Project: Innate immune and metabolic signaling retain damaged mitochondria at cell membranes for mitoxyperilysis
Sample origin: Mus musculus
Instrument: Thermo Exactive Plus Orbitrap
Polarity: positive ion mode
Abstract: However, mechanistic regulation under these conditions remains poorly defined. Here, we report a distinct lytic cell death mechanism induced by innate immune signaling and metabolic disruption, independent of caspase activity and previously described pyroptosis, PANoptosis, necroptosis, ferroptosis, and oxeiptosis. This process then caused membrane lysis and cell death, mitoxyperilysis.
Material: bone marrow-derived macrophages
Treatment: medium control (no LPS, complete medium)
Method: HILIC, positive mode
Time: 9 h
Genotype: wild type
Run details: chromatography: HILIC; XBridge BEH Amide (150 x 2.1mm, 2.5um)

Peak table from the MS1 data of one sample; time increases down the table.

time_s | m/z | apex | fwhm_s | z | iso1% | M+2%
403 | 128.0817 | 5.7e5 | 9 | - | - | -
403 | 144.0766 | 3.5e5 | 11 | - | - | -
403 | 142.0610 | 3.1e5 | 141 | - | - | -
403 | 192.1241 | 2.9e5 | 23 | - | - | -
403 | 123.0663 | 2.2e5 | 36 | - | - | -
403 | 183.0874 | 1.9e5 | 18 | - | - | -
407 | 150.0853 | 8.1e5 | 82 | - | - | -
407 | 125.0707 | 5.8e5 | 127 | - | - | -
407 | 123.1167 | 2.7e5 | 23 | - | - | -
407 | 125.1152 | 2.3e5 | 263 | - | - | -
407 | 199.1689 | 2.2e5 | 141 | - | - | -
409 | 346.2212 | 7.5e5 | 23 | 1 | 19 | -
409 | 74.1131 | 7.4e5 | 32 | - | - | -
409 | 610.1816 | 2.9e5 | 134 | - | - | -
414 | 140.0579 | 8.4e5 | 9 | - | - | -
414 | 152.0452 | 5.6e5 | 9 | - | - | -
414 | 74.0794 | 5.6e5 | 30 | - | - | -
414 | 126.0933 | 3.5e5 | 14 | - | - | -
414 | 175.0976 | 3.4e5 | 118 | - | - | -
416 | 208.1804 | 5.5e5 | 169 | - | - | -
416 | 180.1493 | 2.4e5 | 194 | - | - | -
418 | 118.1225 | 1.6e6 | 48 | - | - | -
418 | 88.0756 | 1.4e6 | 75 | - | - | -
418 | 134.0810 | 4.8e5 | 32 | - | - | -
418 | 165.1384 | 3.3e5 | 130 | - | - | -
418 | 116.0705 | 2.6e5 | 41 | - | - | -
418 | 113.0595 | 2.2e5 | 118 | - | - | -
418 | 74.0892 | 2.2e5 | 36 | - | - | -
421 | 243.1821 | 8.8e5 | 18 | 2 | 27 | -
421 | 485.3574 | 3.3e5 | 18 | - | - | -
421 | 384.7707 | 3.1e5 | 14 | - | - | -
421 | 99.0996 | 2.9e5 | 225 | - | - | -
421 | 121.1011 | 2.0e5 | 141 | - | - | -
423 | 122.0712 | 2.4e6 | 139 | - | - | -
423 | 136.0868 | 2.3e6 | 134 | 1 | 9 | 5
423 | 165.0769 | 2.1e6 | 125 | - | - | -
423 | 68.0495 | 1.8e6 | 75 | 1 | 5 | -
423 | 120.0555 | 1.6e6 | 113 | 1 | 8 | -
423 | 124.0763 | 1.4e6 | 80 | - | - | -
423 | 137.0820 | 1.3e6 | 129 | - | - | -
423 | 145.1221 | 1.1e6 | 132 | - | - | -
423 | 121.0634 | 1.0e6 | 127 | - | - | -
423 | 95.0602 | 9.0e5 | 125 | - | - | -
423 | 154.0973 | 7.6e5 | 134 | - | - | -
423 | 83.0495 | 7.3e5 | 55 | - | - | -
423 | 96.0681 | 5.6e5 | 55 | - | - | -
423 | 99.0745 | 4.3e5 | 136 | - | - | -
423 | 147.0788 | 4.0e5 | 9 | - | - | -
423 | 111.0664 | 3.8e5 | 139 | - | - | -
423 | 93.0446 | 3.3e5 | 36 | - | - | -
423 | 273.2692 | 3.2e5 | 50 | - | - | -
423 | 111.0551 | 3.0e5 | 116 | - | - | -
423 | 115.0752 | 2.8e5 | 100 | - | - | -
423 | 85.0647 | 2.7e5 | 64 | - | - | -
423 | 189.1131 | 2.5e5 | 118 | - | - | -
423 | 135.0663 | 2.3e5 | 23 | - | - | -
423 | 74.0895 | 2.2e5 | 14 | - | - | -
423 | 263.2361 | 2.2e5 | 118 | - | - | -
423 | 92.0367 | 2.2e5 | 104 | - | - | -
423 | 138.0979 | 2.1e5 | 93 | - | - | -
425 | 94.0524 | 2.4e6 | 18 | 1 | 6 | -
425 | 97.0759 | 2.0e6 | 25 | - | - | -
425 | 110.0712 | 1.4e6 | 145 | - | - | -
425 | 112.0630 | 1.4e6 | 27 | - | - | -
425 | 152.0816 | 3.1e5 | 125 | - | - | -
428 | 194.1536 | 4.5e5 | 41 | - | - | -
428 | 126.1105 | 2.5e5 | 173 | - | - | -
430 | 104.0704 | 2.7e6 | 16 | - | - | -
430 | 150.1276 | 1.7e6 | 209 | - | - | -
434 | 124.0505 | 1.2e6 | 32 | - | - | -
434 | 227.1112 | 5.5e5 | 14 | - | - | -
434 | 171.0489 | 2.6e5 | 11 | - | - | -
434 | 149.9710 | 1.8e5 | 11 | - | - | -
437 | 229.1091 | 5.7e5 | 16 | - | - | -
437 | 124.8971 | 2.8e5 | 11 | - | - | -
437 | 173.0469 | 2.7e5 | 11 | - | - | -
437 | 126.8951 | 2.6e5 | 14 | - | - | -
437 | 159.0663 | 2.0e5 | 68 | - | - | -
439 | 74.1129 | 5.9e5 | 14 | - | - | -
439 | 141.0908 | 2.0e5 | 52 | - | - | -
439 | 135.1167 | 1.9e5 | 82 | - | - | -
441 | 156.0766 | 1.4e6 | 132 | - | - | -
441 | 83.0239 | 8.2e5 | 52 | - | - | -
441 | 140.0772 | 4.3e5 | 123 | - | - | -
441 | 74.1032 | 2.9e5 | 27 | - | - | -
444 | 339.2882 | 9.7e5 | 11 | 1 | 25 | -
444 | 797.5269 | 4.4e5 | 11 | - | - | -
444 | 820.6028 | 2.9e5 | 11 | - | - | -
444 | 154.0609 | 2.1e5 | 132 | - | - | -
446 | 74.1133 | 6.0e5 | 39 | - | - | -
446 | 124.1234 | 2.8e5 | 36 | - | - | -
448 | 73.0761 | 4.1e5 | 25 | - | - | -
448 | 153.0769 | 3.9e5 | 129 | - | - | -
448 | 102.0661 | 3.8e5 | 23 | - | - | -
448 | 88.0505 | 2.1e5 | 37 | - | - | -
450 | 86.0599 | 2.7e5 | 195 | - | - | -
450 | 133.0632 | 1.9e5 | 48 | - | - | -
453 | 118.1225 | 1.6e6 | 57 | 1 | 10 | -
453 | 156.1494 | 4.8e5 | 131 | - | - | -
455 | 74.0794 | 6.4e5 | 23 | - | - | -
455 | 88.0949 | 2.1e5 | 96 | - | - | -
457 | 124.1236 | 2.1e5 | 18 | - | - | -
459 | 360.2370 | 3.5e5 | 51 | - | - | -
459 | 75.0551 | 2.8e5 | 143 | - | - | -
459 | 182.0922 | 2.3e5 | 55 | - | - | -
459 | 155.0926 | 1.9e5 | 39 | - | - | -
462 | 125.0844 | 1.2e6 | 9 | - | - | -
462 | 257.1853 | 1.1e6 | 30 | 1 | 12 | -
464 | 175.0340 | 6.7e5 | 14 | - | - | -
464 | 104.1069 | 5.5e5 | 138 | - | - | -
464 | 115.0865 | 2.0e5 | 37 | - | - | -
466 | 129.0520 | 3.8e5 | 18 | - | - | -
466 | 226.1433 | 3.5e5 | 114 | - | - | -
466 | 107.0490 | 3.4e5 | 43 | - | - | -
466 | 448.2894 | 2.3e5 | 76 | - | - | -
466 | 74.1036 | 2.0e5 | 25 | - | - | -
469 | 195.1225 | 1.7e6 | 23 | 1 | 10 | -
469 | 240.1800 | 6.5e5 | 27 | - | - | -
469 | 209.1937 | 2.4e5 | 97 | - | - | -
469 | 90.0912 | 1.8e5 | 71 | - | - | -
471 | 90.0549 | 1.4e6 | 16 | - | - | -
471 | 74.0795 | 5.8e5 | 18 | - | - | -
471 | 104.9922 | 4.4e5 | 55 | - | - | -
475 | 355.0624 | 2.6e6 | 19 | 1 | 22 | 4
475 | 399.0262 | 1.7e6 | 16 | 1 | 20 | -
475 | 193.1697 | 1.1e6 | 723 | - | - | -
478 | 456.9850 | 5.9e5 | 16 | 1 | 18 | 48
478 | 152.1432 | 4.8e5 | 403 | - | - | -
478 | 514.9438 | 2.0e5 | 19 | - | - | -
478 | 168.1228 | 1.8e5 | 16 | - | - | -
478 | 161.0183 | 1.8e5 | 28 | - | - | -
480 | 151.0963 | 1.0e6 | 23 | - | - | -
482 | 208.1904 | 2.0e6 | 92 | - | - | -
482 | 300.1684 | 3.0e5 | 72 | - | - | -
485 | 261.1301 | 1.4e6 | 21 | 1 | 12 | -
485 | 239.1483 | 8.0e5 | 21 | 1 | 12 | -
485 | 284.2059 | 4.3e5 | 25 | - | - | -
485 | 771.5111 | 4.2e5 | 14 | 1 | 34 | -
485 | 793.4932 | 2.8e5 | 9 | 1 | 39 | -
485 | 118.1419 | 2.3e5 | 88 | - | - | -
487 | 112.0868 | 1.1e6 | 9 | - | - | -
487 | 103.0865 | 9.4e5 | 9 | - | - | -
487 | 74.1133 | 4.8e5 | 26 | - | - | -
487 | 151.0977 | 4.7e5 | 12 | - | - | -
487 | 577.5176 | 2.8e5 | 16 | - | - | -
492 | 321.1298 | 6.2e5 | 14 | 1 | 13 | -
492 | 74.0791 | 3.7e5 | 9 | - | - | -
492 | 299.1480 | 2.6e5 | 14 | - | - | -
496 | 305.1561 | 5.2e5 | 21 | - | - | -
496 | 104.0236 | 4.2e5 | 58 | - | - | -
496 | 283.1742 | 2.7e5 | 21 | - | - | -
496 | 328.2319 | 2.6e5 | 14 | - | - | -
496 | 300.2007 | 2.4e5 | 25 | - | - | -
499 | 124.0523 | 3.9e5 | 35 | - | - | -
499 | 219.9406 | 3.5e5 | 44 | - | - | -
499 | 108.0555 | 2.9e5 | 56 | - | - | -
503 | 127.0994 | 2.9e5 | 19 | - | - | -
503 | 337.8542 | 2.7e5 | 44 | - | - | -
503 | 91.1229 | 1.9e5 | 45 | - | - | -
503 | 339.8512 | 1.8e5 | 37 | - | - | -
506 | 141.1021 | 5.9e5 | 44 | - | - | -
506 | 221.9376 | 3.3e5 | 49 | - | - | -
506 | 335.8572 | 2.0e5 | 44 | - | - | -
508 | 103.0865 | 1.5e6 | 9 | - | - | -
508 | 349.1822 | 2.9e5 | 16 | - | - | -
510 | 344.2268 | 3.2e5 | 19 | - | - | -
510 | 127.0996 | 2.1e5 | 28 | - | - | -
510 | 397.8098 | 1.9e5 | 68 | - | - | -
510 | 74.0899 | 1.9e5 | 14 | - | - | -
513 | 395.8128 | 2.5e5 | 66 | - | - | -
513 | 121.0526 | 2.3e5 | 50 | - | - | -
515 | 136.0617 | 1.1e6 | 52 | - | - | -
515 | 521.3347 | 3.2e5 | 21 | 1 | 30 | 30
515 | 314.0909 | 2.4e5 | 24 | - | - | -
515 | 226.1797 | 2.3e5 | 16 | - | - | -
515 | 485.3578 | 2.1e5 | 19 | - | - | -
515 | 662.4988 | 2.1e5 | 16 | 1 | 38 | -
517 | 168.9540 | 5.3e5 | 120 | - | - | -
517 | 175.0864 | 2.7e5 | 28 | - | - | -
520 | 138.9064 | 2.3e6 | 68 | - | - | -
520 | 678.5040 | 2.5e5 | 52 | 1 | 50 | -
520 | 152.0566 | 2.3e5 | 78 | - | - | -
520 | 388.2531 | 2.1e5 | 16 | - | - | -
522 | 488.3000 | 2.2e6 | 9 | 1 | 27 | -
522 | 460.2686 | 1.9e6 | 9 | 1 | 26 | -
522 | 415.2106 | 1.5e6 | 9 | 1 | 29 | -
522 | 132.1018 | 1.3e6 | 143 | - | - | -
522 | 432.2370 | 6.5e5 | 9 | - | - | -
522 | 437.1925 | 5.2e5 | 12 | - | - | -
522 | 473.2636 | 4.4e5 | 17 | - | - | -
522 | 316.2108 | 3.0e5 | 14 | - | - | -
527 | 370.7399 | 5.4e5 | 47 | - | - | -
527 | 260.1672 | 1.9e5 | 28 | - | - | -
529 | 217.1043 | 1.4e6 | 36 | 1 | 7 | -
532 | 261.1302 | 8.6e5 | 40 | 1 | 14 | -
532 | 250.0929 | 3.1e5 | 38 | - | - | -
532 | 74.0798 | 2.7e5 | 43 | - | - | -
532 | 246.1517 | 2.6e5 | 21 | - | - | -
534 | 198.8619 | 2.4e6 | 57 | - | - | -
534 | 140.9034 | 1.6e6 | 64 | - | - | -
